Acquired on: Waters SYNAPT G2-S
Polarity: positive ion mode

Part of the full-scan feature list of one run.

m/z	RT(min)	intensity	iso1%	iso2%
195.1574	19.31	1.1e3	-	-
417.0350	19.31	7.1e2	-	-
652.4009	19.31	6.5e2	-	-
428.3719	19.31	6.5e2	-	-
570.4567	19.31	5.4e2	-	-
311.2692	19.31	5.2e2	-	-
309.2172	19.37	1.5e3	-	-
707.1176	19.37	1.0e3	-	-
829.6553	19.37	7.0e2	-	-
822.7463	19.45	6.4e2	-	-
539.1677	19.45	6.4e2	-	-
308.2331	19.45	6.3e2	-	-
633.1101	19.45	6.1e2	-	-
253.1925	19.45	5.3e2	-	-
728.5861	19.45	5.3e2	-	-
235.1821	19.45	4.3e2	-	-
324.3257	19.51	2.1e3	-	-
706.1300	19.51	2.1e3	-	-
280.1904	19.51	7.2e2	-	-
309.1878	19.51	7.2e2	-	-
241.2391	19.51	6.8e2	-	-
110.0715	19.51	6.6e2	-	-
520.1370	19.51	6.5e2	-	-
470.5772	19.51	6.3e2	-	-
552.5050	19.51	4.3e2	-	-
836.7683	19.51	4.2e2	-	-
237.2323	19.59	1.2e3	-	-
282.0477	19.59	9.4e2	-	-
311.2024	19.59	9.3e2	-	-
753.2265	19.59	7.8e2	-	-
454.6038	19.59	7.4e2	-	-
366.1611	19.59	7.4e2	-	-
632.1127	19.59	6.9e2	-	-
441.2960	19.59	5.0e2	-	-
608.3964	19.59	4.6e2	-	-
285.2891	19.59	4.0e2	-	-
116.0713	19.59	4.0e2	-	-
509.4339	19.59	3.4e2	-	-
779.1496	19.65	2.7e3	-	-
541.2624	19.65	1.1e3	-	-
462.2686	19.65	9.5e2	-	-
262.7579	19.65	7.6e2	-	-
188.1279	19.65	6.4e2	-	-
590.4215	19.65	5.5e2	-	-
813.6235	19.65	5.3e2	-	-
644.4533	19.65	4.9e2	-	-
482.4033	19.65	4.1e2	-	-
782.1461	19.73	1.2e3	44	-
787.6149	19.73	9.8e2	-	-
575.4998	19.73	7.2e2	-	-
831.6706	19.73	7.2e2	-	-
732.5439	19.73	6.0e2	-	-
211.1790	19.73	5.4e2	-	-
437.2059	19.73	5.0e2	-	-
322.1340	19.73	4.6e2	-	-
777.5621	19.73	3.9e2	-	-
250.1903	19.79	1.2e3	-	-
445.2948	19.79	9.0e2	-	-
304.7420	19.79	7.2e2	-	-
365.1334	19.79	4.6e2	-	-
763.2059	19.85	8.6e2	-	-
431.0842	19.85	6.9e2	-	-
570.5941	19.85	6.5e2	-	-
325.2109	19.85	5.6e2	-	-
297.2187	19.85	5.5e2	-	-
436.6335	19.85	5.3e2	-	-
689.4423	19.85	4.8e2	-	-
340.3914	19.85	4.3e2	-	-
215.1252	19.85	4.1e2	-	-
323.1961	19.93	1.1e3	-	-
631.1115	19.93	1.1e3	-	-
462.2633	19.93	1.0e3	-	-
307.1985	19.93	8.6e2	-	-
773.5752	19.93	7.3e2	-	-
271.1510	19.93	7.1e2	-	-
792.6717	19.93	6.8e2	-	-
153.0910	19.93	6.0e2	-	-
516.5420	19.93	5.6e2	-	-
292.1906	19.93	5.6e2	-	-
225.1959	19.93	5.3e2	-	-
784.4824	19.93	4.4e2	-	-
270.3166	19.93	4.2e2	-	-
811.5856	19.93	4.2e2	-	-
526.4280	19.93	3.8e2	-	-
139.1232	19.99	1.2e3	-	-
781.1557	19.99	1.1e3	-	-
427.3878	19.99	9.5e2	-	-
178.1225	19.99	9.5e2	-	-
210.1544	19.99	8.5e2	-	-
614.1878	19.99	8.2e2	-	-
125.1075	19.99	8.2e2	-	-
415.2490	19.99	7.9e2	-	-
846.6975	19.99	7.3e2	-	-
252.2045	19.99	5.6e2	-	-
820.7389	19.99	5.6e2	-	-
343.2993	20.07	9.9e2	-	-
614.1716	20.07	9.6e2	60	-
841.6743	20.07	9.0e2	-	-
318.7191	20.07	8.9e2	-	-
753.2399	20.07	8.2e2	-	-
